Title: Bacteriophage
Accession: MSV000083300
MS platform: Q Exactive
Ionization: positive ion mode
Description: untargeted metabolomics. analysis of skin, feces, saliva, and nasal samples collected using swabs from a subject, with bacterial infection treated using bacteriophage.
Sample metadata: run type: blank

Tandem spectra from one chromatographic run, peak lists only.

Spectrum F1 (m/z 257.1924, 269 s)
77.0055:16
95.0158:100
113.0264:6
240.0966:18
257.1918:26

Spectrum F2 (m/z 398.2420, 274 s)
60.0447:6
69.0452:6
77.1028:6
123.1166:6
147.0325:5
380.2296:16
380.3139:17
398.2411:100

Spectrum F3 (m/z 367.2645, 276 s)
81.0698:9
83.0854:8
95.0157:13
95.0854:10
101.8705:7
109.1010:6
139.8188:6
218.0704:6
367.2632:100

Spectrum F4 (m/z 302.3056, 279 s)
57.0704:15
70.0656:7
71.0858:9
74.0604:9
83.0855:6
88.0757:35
102.0550:9
106.0860:31
171.0139:17
204.1743:7
242.2485:16
256.2642:9
284.2941:18
302.3033:100

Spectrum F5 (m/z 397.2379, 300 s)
69.0450:13
69.0700:4
95.0157:5
145.0421:6
221.0990:4
379.2265:4
379.3137:100
397.2377:60

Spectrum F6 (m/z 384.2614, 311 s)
53.0653:3
95.0159:10
136.0425:9
286.2522:16
366.2499:7
384.2605:100

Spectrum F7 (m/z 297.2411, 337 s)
57.0704:27
69.0702:25
71.0131:13
71.0859:17
81.0699:27
83.0855:15
85.1013:12
95.0854:29
97.1012:17
109.1012:17
121.1010:13
237.2220:17
279.2323:31
297.2403:100

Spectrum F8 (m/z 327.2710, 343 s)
77.0055:17
95.0158:100
113.0264:4
310.3101:8
327.2711:25

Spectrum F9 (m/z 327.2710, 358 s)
77.0055:15
95.0158:100
113.0263:4
310.3102:6
327.2709:17

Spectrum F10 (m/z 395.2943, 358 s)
57.0703:14
71.0859:11
81.0702:8
83.0852:5
89.0598:10
95.0856:9
147.1171:5
156.0813:5
172.1212:5
191.2288:6
195.1229:6
196.1254:9
241.7787:6
395.2962:100

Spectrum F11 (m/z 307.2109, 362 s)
57.0706:6
69.0704:4
109.1016:5
149.0238:9
153.0034:9
155.0190:22
171.0138:100
221.1025:6
223.1180:10
239.1131:31
251.0468:5

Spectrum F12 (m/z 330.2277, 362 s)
153.0032:13
155.0189:19
171.0138:100
221.1022:5
223.1180:9
239.1128:35
307.2117:17

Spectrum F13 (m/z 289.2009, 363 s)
153.0032:14
155.0189:24
171.0138:100
239.1127:15

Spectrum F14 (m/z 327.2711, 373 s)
77.0055:16
95.0159:100
113.0263:5
117.0365:9
131.0521:8
145.0678:9
327.2712:69

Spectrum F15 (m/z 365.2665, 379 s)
57.0703:6
69.0701:5
81.0700:8
85.1013:7
95.0852:9
109.1010:9
112.0640:5
114.1466:4
121.1015:9
229.0021:7
365.2660:100

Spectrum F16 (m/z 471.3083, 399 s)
58.0456:7
92.9699:8
103.8947:7
153.0035:12
155.0188:8
171.0139:89
172.9669:8
173.9821:7
213.1585:8
239.1113:9
471.3070:100

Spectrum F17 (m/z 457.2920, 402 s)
65.0600:3
69.0701:3
78.9759:3
126.1079:3
155.0189:7
171.0145:27
228.2320:15
256.2632:10
308.0328:3
315.1568:27
398.1351:4
457.2854:100

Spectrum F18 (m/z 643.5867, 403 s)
153.0032:11
155.0187:17
171.0139:100
391.3066:12

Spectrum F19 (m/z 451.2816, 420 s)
136.8764:5
200.2231:5
274.9570:6
395.2172:22
445.8264:6
451.2803:100

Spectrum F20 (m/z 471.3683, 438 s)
55.0547:4
83.0856:5
153.0038:10
155.0193:12
171.0139:100
239.1127:27
471.3709:14

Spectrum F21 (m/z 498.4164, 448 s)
153.0035:14
155.0187:19
163.8636:4
171.0138:100
239.1130:11
475.4021:8

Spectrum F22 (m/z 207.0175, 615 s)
115.9640:100
116.9718:6
133.9745:43
156.9906:6
165.9909:7
184.0015:14
